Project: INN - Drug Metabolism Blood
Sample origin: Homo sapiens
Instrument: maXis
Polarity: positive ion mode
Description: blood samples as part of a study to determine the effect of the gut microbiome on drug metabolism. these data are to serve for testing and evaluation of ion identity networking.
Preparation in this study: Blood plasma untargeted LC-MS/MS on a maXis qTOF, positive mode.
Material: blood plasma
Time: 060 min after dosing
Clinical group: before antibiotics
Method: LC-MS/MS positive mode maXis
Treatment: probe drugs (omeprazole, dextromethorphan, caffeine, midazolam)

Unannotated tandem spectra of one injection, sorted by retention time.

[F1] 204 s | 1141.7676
86.096/100%
110.071/30%
120.079/54%
138.054/25%
189.123/25%
516.255/24%
656.596/28%
685.118/37%
713.386/25%
809.214/27%
936.373/25%
971.458/31%
1007.477/24%
1010.613/24%
1017.882/24%
1036.015/27%
1125.967/24%
1128.123/53%
1132.253/24%
1137.361/25%
1138.050/28%
1138.581/27%
1139.270/28%
1139.624/24%

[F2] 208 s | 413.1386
142.877/11%
142.938/100%
159.122/7%
163.108/5%
175.147/6%
185.125/6%
202.991/5%
213.159/6%
219.138/6%
254.196/6%
255.098/7%
272.071/3%
274.905/6%
283.151/6%
287.123/4%
323.996/3%
339.038/6%
340.265/5%
370.168/6%
379.223/4%
381.297/7%
396.271/5%
397.184/5%
411.295/4%
413.139/11%

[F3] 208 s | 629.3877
160.121/9%
198.956/11%
199.149/18%
241.193/8%
318.208/9%
320.942/8%
345.179/12%
381.312/69%
382.320/9%
399.327/100%
400.331/23%
414.310/67%
415.304/18%
417.341/29%
418.339/40%
432.328/13%
433.314/10%
435.353/18%
450.316/10%
453.361/12%
557.358/12%
563.818/9%
571.499/10%
575.356/20%
576.363/9%
590.324/10%
592.369/9%
593.358/8%

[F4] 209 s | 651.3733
142.939/8%
163.103/11%
169.102/10%
225.171/10%
253.193/9%
259.092/8%
280.919/10%
317.103/9%
332.896/8%
337.109/10%
345.154/8%
359.264/10%
381.326/10%
396.160/8%
437.012/10%
455.957/12%
472.298/29%
475.306/29%
475.343/91%
475.508/11%
476.338/20%
477.350/8%
548.186/9%
568.228/10%
624.927/8%
649.241/8%
649.365/12%
651.371/100%

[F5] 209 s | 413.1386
94.067/9%
97.063/5%
137.136/7%
142.915/8%
142.940/100%
144.933/20%
168.862/7%
189.137/9%
212.151/6%
253.195/12%
271.203/6%
275.217/9%
279.221/8%
294.972/6%
299.931/4%
321.264/11%
337.252/6%
339.277/4%
340.261/7%
356.929/4%
368.222/8%
375.103/9%
375.164/6%
393.153/6%
397.154/5%
398.238/7%
411.230/7%
413.140/16%

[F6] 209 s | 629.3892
136.118/10%
147.112/11%
186.140/14%
213.165/11%
216.133/13%
230.164/11%
287.231/10%
337.004/11%
363.302/15%
381.318/67%
382.318/27%
399.326/100%
400.330/10%
414.298/39%
415.297/29%
417.336/42%
418.339/11%
450.332/11%
486.252/11%
539.087/15%
554.006/12%
557.354/44%
558.332/11%
573.106/10%
591.348/12%
593.375/35%
615.231/11%
629.387/13%

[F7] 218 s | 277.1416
149.128/7%
196.959/9%
202.052/7%
229.995/8%
275.269/11%
277.141/100%

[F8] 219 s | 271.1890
95.087/4%
129.984/4%
135.042/5%
159.924/4%
164.067/4%
188.243/4%
195.138/7%
207.042/10%
213.158/5%
214.049/5%
216.990/7%
224.159/4%
234.201/2%
271.191/100%

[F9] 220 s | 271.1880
106.087/15%
149.097/8%
164.067/5%
173.137/5%
201.056/6%
212.013/7%
228.125/9%
255.166/7%
256.259/4%
271.190/100%

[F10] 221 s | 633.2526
153.129/9%
163.019/9%
164.922/11%
190.082/10%
223.098/9%
226.954/9%
238.107/8%
241.097/8%
253.102/8%
290.117/9%
294.875/10%
299.143/32%
316.830/12%
326.121/9%
327.098/10%
327.122/15%
357.154/12%
372.983/8%
429.162/10%
439.213/8%
444.457/8%
451.073/8%
455.077/12%
513.247/10%
531.893/10%
591.099/8%
616.772/12%
633.253/100%

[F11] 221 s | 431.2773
89.074/4%
143.077/6%
159.119/9%
164.151/5%
185.046/3%
191.179/7%
217.121/4%
229.159/5%
257.184/4%
312.259/6%
313.213/5%
328.835/5%
330.839/3%
341.273/4%
345.973/5%
347.030/3%
347.075/3%
351.041/5%
351.167/5%
358.009/8%
370.136/4%
389.086/4%
396.302/5%
414.304/7%
415.298/11%
431.276/100%

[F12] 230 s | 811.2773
130.054/12%
147.115/15%
159.089/12%
175.033/11%
269.110/12%
281.108/17%
286.135/23%
287.136/13%
298.135/20%
299.139/52%
300.142/19%
425.116/12%
495.131/22%
496.146/13%
507.143/23%
512.228/11%
547.308/13%
558.583/11%
584.266/100%
585.273/55%
637.009/13%
680.671/11%
689.140/11%
743.724/13%
762.950/11%
766.679/14%
773.211/14%
792.100/11%

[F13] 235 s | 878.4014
80.945/1%
99.045/1%
153.104/1%
260.140/1%
308.126/100%
309.130/22%
310.129/2%
326.135/6%
327.142/5%
410.690/1%
487.254/1%
488.285/1%
536.826/1%
557.492/1%
593.265/20%
593.334/1%
594.267/10%
595.269/1%
628.210/1%
643.994/1%
665.372/1%
695.295/1%
698.547/1%
725.556/1%
740.942/1%
802.181/1%
843.229/1%
860.775/2%

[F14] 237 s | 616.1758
146.914/3%
176.987/3%
186.963/3%
200.959/3%
247.939/3%
250.910/3%
256.222/4%
287.946/3%
297.123/4%
301.118/3%
314.874/4%
316.949/5%
325.926/3%
388.210/4%
411.982/3%
443.988/3%
449.798/4%
463.198/3%
464.242/4%
464.846/3%
498.160/3%
527.156/4%
557.157/8%
558.162/11%
586.638/3%
612.981/3%
614.182/6%
616.177/100%

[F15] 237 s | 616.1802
95.081/3%
176.139/3%
208.962/3%
226.913/3%
271.112/4%
277.166/3%
291.939/3%
331.145/3%
333.201/3%
335.221/5%
371.969/2%
374.144/3%
381.101/3%
415.953/3%
482.233/3%
492.254/3%
497.148/3%
498.153/14%
537.981/3%
540.003/6%
540.150/3%
557.164/10%
558.159/3%
560.096/3%
589.930/2%
614.190/7%
614.258/3%
616.177/100%

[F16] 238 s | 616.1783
287.067/4%
329.172/2%
333.200/3%
377.012/3%
388.163/3%
410.868/3%
437.108/5%
455.285/2%
466.099/3%
477.193/3%
491.801/3%
495.116/3%
496.159/4%
498.148/3%
533.349/3%
539.991/2%
545.588/2%
547.066/2%
557.161/14%
558.175/6%
567.007/3%
571.217/2%
574.165/3%
587.177/2%
601.124/2%
607.077/2%
614.180/13%
616.177/100%

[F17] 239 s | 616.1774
193.099/3%
213.123/3%
255.113/3%
267.943/4%
290.926/9%
299.143/4%
331.969/3%
333.206/5%
346.941/3%
357.003/3%
370.954/3%
395.900/3%
419.028/4%
438.259/3%
459.863/3%
466.107/3%
470.190/3%
476.652/3%
478.000/3%
479.214/5%
498.148/5%
499.153/4%
513.683/3%
557.157/6%
570.170/3%
607.569/4%
614.178/14%
616.174/100%

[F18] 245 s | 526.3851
172.110/4%
173.017/9%
176.157/5%
182.904/3%
211.093/5%
270.878/6%
271.240/3%
273.188/3%
304.935/4%
329.232/5%
334.310/5%
348.710/5%
361.302/9%
383.256/6%
394.978/5%
426.866/11%
455.292/6%
457.219/5%
463.308/9%
465.051/6%
486.206/5%
524.331/12%
526.392/100%

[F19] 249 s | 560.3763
142.953/11%
153.054/11%
252.949/16%
277.186/10%
278.305/10%
281.244/7%
298.046/13%
322.183/11%
346.822/8%
386.068/9%
410.807/10%
411.218/10%
417.335/12%
432.250/7%
460.334/8%
463.370/10%
475.176/12%
488.829/7%
503.704/7%
507.300/11%
517.297/7%
520.293/12%
523.308/10%
524.261/8%
530.760/10%
543.382/7%
552.919/9%
560.375/100%

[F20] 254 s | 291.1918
138.105/97%
160.066/97%
170.991/85%
202.105/67%
214.012/100%
289.246/46%

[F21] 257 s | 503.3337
125.023/8%
131.087/13%
210.121/10%
234.077/10%
236.133/8%
256.214/8%
263.157/11%
281.893/10%
283.051/8%
287.085/9%
298.072/8%
330.272/9%
353.920/14%
358.318/8%
361.271/37%
362.288/12%
363.296/8%
372.152/9%
380.134/9%
383.260/10%
388.128/10%
451.060/11%
461.334/8%
485.330/8%
501.230/11%
501.309/11%
501.356/17%
503.341/100%

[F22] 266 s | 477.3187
101.103/8%
123.116/10%
147.118/9%
153.131/9%
182.925/7%
225.118/15%
242.055/10%
257.108/10%
260.923/12%
262.895/8%
289.174/14%
293.244/6%
306.278/6%
307.193/8%
320.197/7%
325.221/7%
339.289/42%
340.293/10%
388.167/10%
389.026/7%
407.313/8%
417.344/12%
420.254/10%
459.264/9%
461.309/12%
463.332/8%
475.309/32%
477.319/100%

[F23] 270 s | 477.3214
194.133/10%
215.179/6%
235.167/7%
264.900/9%
289.176/6%
293.190/6%
293.916/5%
294.181/5%
300.817/5%
305.218/5%
307.222/6%
314.214/5%
316.270/7%
327.232/5%
359.256/5%
359.797/5%
388.805/5%
393.184/5%
411.013/5%
415.292/6%
419.241/5%
423.293/6%
433.332/5%
443.235/5%
460.347/6%
461.326/5%
475.299/9%
477.320/100%

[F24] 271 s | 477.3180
123.115/13%
125.082/7%
151.109/5%
154.999/5%
186.963/4%
191.004/7%
203.021/5%
215.072/6%
231.172/5%
248.140/7%
264.206/6%
270.114/5%
271.160/5%
300.145/4%
312.751/7%
331.309/6%
339.282/5%
341.248/5%
356.026/4%
399.325/4%
399.773/6%
407.299/6%
426.338/6%
427.792/5%
443.331/7%
445.344/5%
475.247/8%
477.320/100%

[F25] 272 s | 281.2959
82.050/7%
111.113/4%
151.145/7%
189.863/9%
201.850/4%
204.058/6%
204.113/8%
211.157/9%
223.095/7%
233.940/5%
234.128/6%
238.003/9%
240.098/6%
241.884/6%
278.158/5%
281.296/100%

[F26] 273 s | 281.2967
83.073/9%
95.082/5%
156.112/5%
156.892/6%
177.011/6%
182.062/10%
211.172/6%
211.893/6%
217.136/7%
234.926/6%
235.172/5%
245.223/4%
270.160/5%
281.296/100%

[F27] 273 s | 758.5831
80.946/4%
103.051/2%
115.967/3%
184.075/100%
185.071/3%
264.271/2%
383.216/2%
408.177/3%
457.289/2%
461.304/2%
465.349/3%
468.983/2%
476.207/3%
496.337/5%
521.297/2%
528.209/3%
540.963/3%
576.093/2%
598.123/2%
607.070/2%
619.302/2%
654.729/2%
659.391/2%
660.332/3%
675.987/2%
734.125/2%
756.110/2%
758.576/24%

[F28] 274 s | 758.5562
143.009/4%
184.044/5%
184.075/100%
185.078/10%
253.012/4%
269.241/3%
272.162/3%
312.922/5%
403.138/3%
405.190/4%
417.041/4%
479.162/4%
498.297/4%
520.206/5%
528.071/4%
548.823/3%
552.182/4%
554.108/4%
558.078/6%
608.270/4%
619.343/4%
666.008/3%
668.106/4%
714.022/4%
718.887/4%
719.321/4%
744.439/4%
756.414/3%

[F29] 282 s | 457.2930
137.138/32%
140.072/28%
145.105/33%
149.055/20%
171.107/21%
179.211/24%
184.056/20%
185.895/23%
203.182/29%
207.173/20%
240.912/34%
249.178/39%
277.955/35%
297.255/22%
314.148/21%
317.245/29%
323.257/22%
357.218/30%
366.973/20%
390.723/39%
402.190/25%
422.229/28%
430.112/30%
437.318/23%
441.279/23%
455.255/30%
455.319/24%
457.288/100%

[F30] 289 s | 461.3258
119.085/7%
129.073/5%
176.157/7%
184.063/6%
187.147/5%
189.001/7%
203.017/5%
204.022/5%
205.126/5%
225.161/6%
269.229/5%
283.177/6%
287.159/5%
315.229/5%
331.266/6%
366.817/6%
387.321/5%
391.323/5%
399.326/12%
408.299/6%
419.308/5%
423.211/7%
427.320/21%
444.291/6%
445.331/9%
446.332/6%
459.309/43%
461.327/100%

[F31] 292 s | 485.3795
99.085/40%
126.100/34%
133.106/43%
161.097/29%
189.169/34%
195.175/31%
224.889/28%
229.196/33%
238.827/29%
243.195/39%
262.161/50%
277.219/42%
279.236/53%
292.233/44%
298.116/28%
318.259/28%
331.230/36%
378.003/39%
403.364/65%
404.365/29%
406.204/41%
430.351/29%
431.359/58%
447.342/41%
449.367/34%
467.373/53%
482.366/41%
483.314/100%

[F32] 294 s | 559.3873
149.099/27%
170.998/30%
193.067/37%
195.100/31%
221.153/48%
229.794/26%
234.020/33%
263.126/69%
277.229/30%
279.237/56%
282.135/32%
308.113/25%
319.122/27%
336.089/25%
339.167/30%
341.257/28%
362.247/25%
389.156/28%
391.386/34%
411.188/28%
450.202/27%
469.204/32%
481.501/28%
516.291/40%
520.278/28%
533.256/26%
556.703/34%
557.386/100%

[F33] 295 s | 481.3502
81.070/13%
95.086/12%
107.048/12%
195.177/13%
223.166/19%
225.053/13%
229.195/12%
241.195/12%
260.140/14%
270.004/14%
289.213/14%
293.223/12%
299.136/19%
305.241/12%
316.201/13%
339.249/18%
401.345/15%
409.315/17%
413.347/18%
417.226/14%
429.338/19%
445.332/17%
461.336/14%
463.343/16%
465.343/30%
478.867/13%
479.339/19%
481.357/100%

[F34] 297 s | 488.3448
109.102/12%
111.118/9%
121.100/8%
141.127/9%
161.133/9%
175.149/9%
189.167/9%
225.190/9%
265.906/10%
300.273/10%
303.227/12%
305.246/13%
357.291/15%
369.288/9%
377.257/13%
427.353/9%
435.323/9%
437.343/9%
438.367/9%
451.247/9%
467.395/13%
468.375/16%
471.347/18%
472.336/13%
473.364/12%
485.319/50%
486.328/49%
488.345/100%

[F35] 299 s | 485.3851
113.094/25%
151.115/27%
211.181/25%
220.215/20%
263.235/37%
277.215/26%
279.234/34%
281.248/40%
291.231/100%
305.234/29%
319.265/67%
321.238/23%
389.342/21%
395.334/25%
403.359/34%
405.347/24%
413.343/70%
415.352/30%
423.357/31%
429.332/38%
431.350/88%
447.342/42%
449.357/39%
465.359/64%
467.366/85%
468.393/22%
469.324/24%
482.355/79%

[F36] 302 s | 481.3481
143.086/7%
155.105/7%
183.120/5%
191.181/8%
201.125/5%
215.186/7%
241.189/6%
277.211/17%
281.252/8%
299.254/15%
301.217/6%
307.273/6%
321.253/5%
328.972/6%
343.235/6%
348.258/8%
349.238/6%
349.276/7%
405.345/5%
433.336/8%
447.355/8%
449.254/6%
461.318/8%
462.357/5%
465.349/5%
477.983/6%
479.334/24%
481.352/100%

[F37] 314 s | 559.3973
119.084/3%
137.133/3%
142.056/2%
145.102/4%
215.121/2%
263.231/3%
264.244/4%
279.096/2%
279.162/4%
279.227/3%
280.074/2%
281.173/5%
309.104/2%
317.247/3%
337.236/4%
339.258/10%
340.250/2%
361.236/5%
394.279/2%
405.306/3%
457.393/3%
484.235/2%
485.394/3%
494.257/2%
514.283/3%
557.386/100%
557.502/3%
559.400/83%

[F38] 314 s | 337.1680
93.032/13%
152.993/21%
155.001/13%
156.023/10%
157.960/18%
170.995/18%
174.990/15%
176.988/14%
181.992/13%
185.011/45%
187.007/29%
189.005/65%
191.000/12%
195.078/18%
197.009/15%
199.003/30%
200.999/11%
205.029/11%
218.041/14%
223.027/17%
225.047/38%
226.051/14%
226.913/15%
229.034/11%
233.084/11%
239.059/29%
335.148/30%
337.166/100%

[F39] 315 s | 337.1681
95.083/16%
97.964/11%
153.021/16%
153.986/10%
164.992/9%
165.019/13%
167.035/21%
168.996/10%
169.049/9%
174.982/10%
185.046/23%
189.012/27%
197.059/9%
199.026/15%
211.035/10%
213.039/25%
225.041/14%
239.055/13%
241.075/10%
285.097/9%
291.149/10%
293.103/11%
299.179/10%
307.173/14%
319.299/10%
335.151/12%
335.238/10%
337.167/100%

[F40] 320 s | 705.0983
89.057/8%
184.050/8%
184.073/15%
224.060/8%
225.105/9%
284.805/10%
308.099/8%
343.251/9%
343.746/8%
353.901/11%
355.344/8%
376.325/9%
399.351/7%
405.249/8%
420.987/10%
424.141/13%
441.233/9%
521.274/8%
533.381/7%
535.395/14%
551.240/11%
646.208/10%
655.148/8%
661.197/9%
701.464/9%
702.493/11%
703.457/11%
705.096/100%

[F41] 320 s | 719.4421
144.078/11%
173.965/10%
177.111/11%
184.077/9%
189.071/11%
211.099/9%
233.018/13%
325.124/10%
348.154/9%
371.301/11%
385.260/15%
389.263/9%
391.226/13%
395.205/10%
457.343/11%
477.286/12%
503.285/11%
520.267/10%
560.409/11%
583.729/12%
629.180/10%
652.592/11%
657.272/12%
673.483/11%
676.076/13%
716.499/14%
717.778/10%
719.443/100%

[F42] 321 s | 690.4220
87.043/7%
97.063/8%
177.110/7%
195.133/6%
254.142/12%
277.215/6%
311.299/12%
321.747/10%
343.252/6%
353.892/7%
359.000/6%
365.269/8%
383.966/6%
507.097/8%
513.199/6%
521.177/7%
545.280/7%
553.068/7%
567.672/7%
576.190/8%
631.248/9%
641.985/6%
651.010/7%
671.472/8%
675.020/8%
687.461/6%
688.436/14%
690.419/100%

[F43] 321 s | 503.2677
109.098/10%
123.108/9%
161.135/15%
167.037/9%
170.996/11%
179.039/12%
199.030/9%
225.044/11%
241.038/10%
249.155/10%
271.174/9%
279.090/18%
281.106/100%
281.249/14%
282.100/11%
283.099/35%
299.114/29%
321.297/9%
361.174/12%
391.283/10%
465.378/10%
467.395/19%
483.390/9%
485.396/17%
500.370/10%
501.357/37%
501.391/67%
503.265/84%

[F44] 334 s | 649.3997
118.060/8%
135.043/9%
170.989/6%
181.091/7%
199.031/7%
209.913/7%
223.002/9%
295.169/11%
300.087/8%
319.117/7%
337.150/7%
367.247/12%
369.165/10%
371.172/11%
381.296/9%
444.396/7%
447.351/7%
453.359/11%
480.416/7%
534.156/8%
540.453/9%
575.463/13%
607.360/8%
610.386/7%
633.402/15%
645.374/8%
647.466/16%
649.405/100%

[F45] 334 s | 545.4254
129.070/9%
147.119/9%
155.144/11%
194.156/6%
201.164/9%
208.176/6%
241.196/7%
253.192/8%
279.089/8%
355.840/7%
397.313/9%
403.336/16%
404.368/7%
417.330/10%
493.386/6%
495.419/6%
506.423/12%
507.292/14%
507.398/6%
507.431/10%
524.457/6%
528.421/8%
529.422/9%
531.446/9%
542.389/21%
543.358/7%
543.405/100%
545.419/79%

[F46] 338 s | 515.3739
119.088/26%
125.098/22%
150.984/20%
199.141/16%
204.135/19%
235.124/27%
237.146/62%
238.162/17%
240.173/18%
247.169/100%
248.173/40%
263.198/26%
265.185/79%
273.182/75%
274.190/24%
291.216/20%
292.192/16%
303.235/16%
305.245/18%
373.346/21%
417.379/19%
472.338/22%
472.388/25%
483.386/25%
501.405/30%
512.342/18%
513.354/35%
515.369/60%

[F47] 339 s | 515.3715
81.068/13%
137.133/17%
153.127/12%
187.069/13%
221.151/12%
235.129/12%
237.146/46%
238.151/28%
239.163/17%
245.166/16%
247.167/100%
248.173/40%
263.244/14%
265.179/49%
266.179/48%
273.183/35%
274.190/29%
283.260/16%
291.192/38%
295.227/17%
297.275/13%
395.284/13%
460.431/27%
465.374/13%
490.281/12%
495.338/12%
513.335/17%
515.369/38%

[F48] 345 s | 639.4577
130.123/1%
197.993/1%
209.078/2%
310.065/1%
323.095/3%
324.107/3%
327.070/1%
337.119/2%
340.199/2%
353.286/6%
354.287/2%
357.199/3%
359.219/18%
360.222/2%
361.234/11%
362.240/2%
522.108/1%
568.169/1%
605.234/4%
621.453/2%
636.393/2%
636.445/3%
636.477/4%
637.182/2%
637.241/2%
637.386/2%
637.445/19%
639.457/100%

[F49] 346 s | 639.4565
263.158/2%
279.115/2%
281.232/2%
305.240/2%
306.099/3%
309.124/3%
315.208/2%
323.092/3%
325.067/2%
353.284/4%
357.205/4%
359.219/26%
359.679/2%
360.216/6%
361.234/12%
362.242/2%
373.789/2%
438.182/2%
569.412/2%
581.188/2%
605.245/3%
620.974/2%
635.208/2%
636.368/2%
636.488/4%
637.156/3%
637.440/22%
639.458/100%

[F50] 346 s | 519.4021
235.181/2%
237.148/7%
237.184/3%
239.111/2%
239.164/100%
240.163/13%
241.169/5%
245.153/3%
249.228/3%
251.198/3%
292.942/2%
293.209/5%
303.231/25%
305.285/2%
321.247/4%
341.245/2%
361.311/4%
377.270/9%
378.254/3%
389.380/3%
463.035/2%
483.378/2%
485.414/2%
486.393/2%
503.415/5%
505.424/4%
517.392/15%
519.404/99%

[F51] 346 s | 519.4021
111.117/3%
155.107/2%
237.148/2%
239.162/81%
240.172/8%
245.224/2%
247.169/2%
293.220/3%
303.231/24%
304.235/5%
317.245/2%
321.246/3%
322.242/2%
343.265/3%
365.326/1%
377.266/2%
378.276/2%
391.359/3%
405.368/3%
406.367/2%
467.388/2%
469.402/3%
475.413/2%
485.408/3%
503.410/6%
505.423/4%
517.387/15%
519.403/100%
